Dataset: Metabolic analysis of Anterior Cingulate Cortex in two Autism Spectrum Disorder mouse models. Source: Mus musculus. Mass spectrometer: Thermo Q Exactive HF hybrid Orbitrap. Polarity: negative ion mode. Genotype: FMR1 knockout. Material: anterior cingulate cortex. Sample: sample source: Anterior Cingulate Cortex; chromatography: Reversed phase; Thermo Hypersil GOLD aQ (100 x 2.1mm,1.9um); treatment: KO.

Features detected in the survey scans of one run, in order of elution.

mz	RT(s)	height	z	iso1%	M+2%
160.9726	747	1.1e5	-	-	-
243.1971	748	2.5e5	1	16	-
221.9584	748	9.9e4	-	-	-
339.1644	749	4.6e5	-	-	-
215.1658	749	4.2e5	1	13	-
464.3030	749	1.8e5	1	37	-
115.9161	749	1.3e5	-	-	-
236.0395	749	9.4e4	-	-	-
323.1543	749	1.2e5	-	-	-
297.2078	749	1.3e5	-	-	-
143.0718	749	1.3e5	-	-	-
211.1345	750	1.8e5	-	-	-
340.1679	750	1.1e5	-	-	-
358.2971	750	6.6e5	1	22	-
227.1659	750	1.4e5	-	-	-
323.2236	751	2.5e5	1	18	-
115.8993	751	2.7e5	-	-	-
391.2865	751	1.8e5	1	34	-
234.8205	752	9.4e4	-	-	-
285.1268	752	4.6e5	1	16	-
331.2499	752	1.8e5	-	-	-
116.9312	752	1.4e5	-	-	-
351.2185	753	5.1e5	1	22	-
1473.0027	753	1.8e5	2	262	-
309.2079	753	2.1e5	-	-	-
1473.2517	753	3.2e5	2	95	-
1178.5987	753	1.0e5	-	-	-
204.0306	754	2.8e5	-	-	-
1474.5032	754	9.3e4	-	-	-
415.2648	754	5.3e5	1	21	-
260.8611	754	3.6e5	-	-	-
241.1816	754	2.4e5	-	-	-
115.9162	754	1.5e5	-	-	-
160.8989	754	1.0e5	-	-	-
277.1452	755	4.8e5	1	18	-
315.1974	755	2.7e5	1	23	-
333.2080	755	2.4e5	1	29	-
115.9166	755	1.4e5	-	-	-
373.0456	755	1.2e5	1	28	-
116.9527	755	1.5e5	-	-	-
255.1972	756	2.8e5	1	17	-
267.1971	756	2.3e5	-	-	-
116.9063	757	1.7e5	-	-	-
229.9430	757	8.9e5	-	-	-
268.1925	757	4.0e5	-	-	-
116.9311	757	1.6e5	-	-	-
258.8653	757	1.1e5	-	-	-
259.8649	758	1.2e5	-	-	-
263.1327	758	2.8e5	-	-	-
218.8528	759	3.1e5	-	-	-
115.9438	759	3.0e5	-	-	-
390.2409	759	2.2e5	-	-	-
311.2236	759	6.7e5	1	20	-
116.9515	759	1.6e5	-	-	-
162.9312	760	2.5e5	-	-	-
287.2234	760	2.1e5	1	22	-
269.1765	760	1.5e5	-	-	-
132.9006	760	1.3e5	-	-	-
214.8599	760	5.6e5	-	-	-
297.1173	760	2.7e5	1	21	-
349.2028	760	2.3e5	1	23	-
115.9242	760	2.2e5	-	-	-
277.1814	760	2.0e5	-	-	-
116.9317	760	1.4e5	-	-	-
459.2053	761	3.3e5	1	32	-
118.3054	761	2.2e5	-	-	-
539.1200	761	1.1e5	1	49	-
513.1235	761	1.0e5	1	50	-
344.8805	761	1.5e5	-	-	-
183.1395	762	5.3e5	1	13	-
229.1815	762	1.4e5	-	-	-
331.2499	762	1.2e5	-	-	-
343.8840	762	1.1e5	-	-	-
203.9464	763	8.5e5	-	-	-
223.0829	763	9.4e4	-	-	-
151.0202	763	2.5e5	-	-	-
261.8614	763	1.0e5	-	-	-
115.9162	763	1.4e5	-	-	-
115.8978	764	2.8e5	-	-	-
327.2185	764	1.3e5	-	-	-
318.0689	764	1.0e5	-	-	-
116.9061	764	1.7e5	-	-	-
160.9003	764	1.0e5	-	-	-
335.2235	765	8.1e5	1	26	-
415.2647	765	4.8e5	1	24	-
370.2606	765	4.4e5	-	-	-
375.0219	765	1.2e5	-	-	-
407.2813	765	3.1e5	1	29	-
281.1434	765	1.3e5	-	-	-
310.2396	765	9.3e4	-	-	-
115.9425	765	2.0e5	-	-	-
202.9496	766	1.6e5	-	-	-
163.0403	766	4.4e5	-	-	-
145.0297	766	3.1e5	-	-	-
223.1345	766	9.5e4	-	-	-
241.1816	767	3.9e5	1	18	-
314.9397	767	9.2e5	1	14	95
318.9337	768	2.7e5	1	16	-
243.1971	768	1.4e5	-	-	-
329.2342	768	1.6e5	-	-	-
249.1866	768	1.3e5	-	-	-
332.9314	768	1.3e5	-	-	-
333.0393	768	1.1e5	-	-	-
330.0496	768	9.5e4	-	-	-
348.9006	769	1.0e6	1	15	-
261.1864	769	3.9e5	1	20	-
439.3189	769	2.8e5	1	26	-
306.9078	769	2.7e5	-	-	-
304.9109	769	2.2e5	-	-	-
315.2548	769	1.4e5	-	-	-
379.2973	769	1.4e5	-	-	-
354.8914	769	1.4e5	-	-	-
330.9346	769	1.3e5	-	-	-
308.9050	769	1.2e5	-	-	-
285.1173	769	1.1e5	-	-	-
464.9082	769	9.6e4	1	48	49
323.2050	770	1.3e5	-	-	-
301.2392	770	1.1e5	-	-	-
374.2921	770	1.0e5	-	-	-
215.1658	770	6.0e5	1	13	-
176.0596	770	3.7e5	-	-	-
341.1800	770	3.3e5	1	23	-
303.1973	770	1.7e5	-	-	-
115.8997	771	2.1e5	-	-	-
116.9523	771	1.6e5	-	-	-
267.1971	771	2.9e5	1	19	-
375.2186	772	1.2e5	-	-	-
353.1801	772	4.4e5	1	24	-
357.2462	773	1.4e5	-	-	-
359.2236	773	4.1e5	1	21	-
227.1659	773	3.1e5	-	-	-
192.0350	773	1.0e5	-	-	-
115.8983	774	2.8e5	-	-	-
116.9060	774	1.6e5	-	-	-
115.9163	774	1.5e5	-	-	-
473.2202	774	3.2e5	1	29	-
531.3009	774	1.6e5	1	34	-
1043.6347	774	1.1e5	-	-	-
1043.4129	774	1.0e5	-	-	-
1173.9673	775	1.3e5	-	-	-
1173.8421	775	1.0e5	2	96	-
311.2237	775	8.3e5	1	21	-
183.1395	775	1.8e5	-	-	-
417.2294	776	3.9e5	1	31	-
379.2974	776	1.4e5	-	-	-
439.3190	777	2.5e5	1	32	-
372.2764	777	2.4e5	-	-	-
116.9525	777	1.6e5	-	-	-
279.0463	777	1.3e5	-	-	-
327.1644	777	1.1e5	-	-	-
288.0352	777	3.0e5	-	-	-
118.9272	777	2.8e5	-	-	-
115.8992	777	2.7e5	-	-	-
115.9445	777	2.5e5	-	-	-
244.1382	777	3.2e5	1	17	-
291.1609	777	1.0e5	-	-	-
299.0271	778	1.1e5	-	-	-
361.2396	778	1.1e5	-	-	-
115.8979	778	2.5e5	-	-	-
243.1971	778	2.2e5	-	-	-
283.1922	779	1.0e6	1	17	-
285.2078	779	5.2e5	1	18	-
301.2392	779	1.0e5	-	-	-
229.1815	780	5.2e5	1	14	-
115.9432	780	2.8e5	-	-	-
315.1974	781	2.5e5	1	21	-
281.2128	781	2.3e5	-	-	-
307.1594	781	1.2e5	-	-	-
289.0320	781	1.8e5	-	-	-
239.0342	781	1.4e5	-	-	-
241.1815	781	6.2e5	1	17	-
287.2235	781	4.6e5	1	18	-
281.1435	782	1.7e5	-	-	-
583.2577	782	1.6e5	1	38	-
313.1818	783	3.8e5	1	25	-
231.1396	783	1.1e5	-	-	-
335.1913	784	9.5e4	-	-	-
255.1972	784	2.1e5	-	-	-
115.9238	784	2.3e5	-	-	-
115.9168	784	1.3e5	-	-	-
219.1760	785	1.8e5	-	-	-
303.0569	785	1.4e5	-	-	-
295.2287	785	2.5e5	1	20	-
177.0560	786	5.1e5	-	-	-
190.0752	786	3.5e5	-	-	-
337.2394	786	1.8e5	-	-	-
115.8983	787	2.6e5	-	-	-
116.9062	787	1.6e5	-	-	-
249.1500	787	1.4e5	-	-	-
415.2617	787	1.0e5	-	-	-
311.1332	787	2.6e5	-	-	-
150.0239	787	2.2e5	-	-	-
195.1395	787	1.1e5	-	-	-
331.0459	787	1.5e5	-	-	-
215.1658	787	9.8e4	-	-	-
285.2078	788	5.0e5	1	17	-
265.0307	788	4.9e5	-	-	-
374.2921	788	2.7e5	1	23	-
123.0124	788	9.4e4	-	-	-
290.0310	788	1.1e5	-	-	-
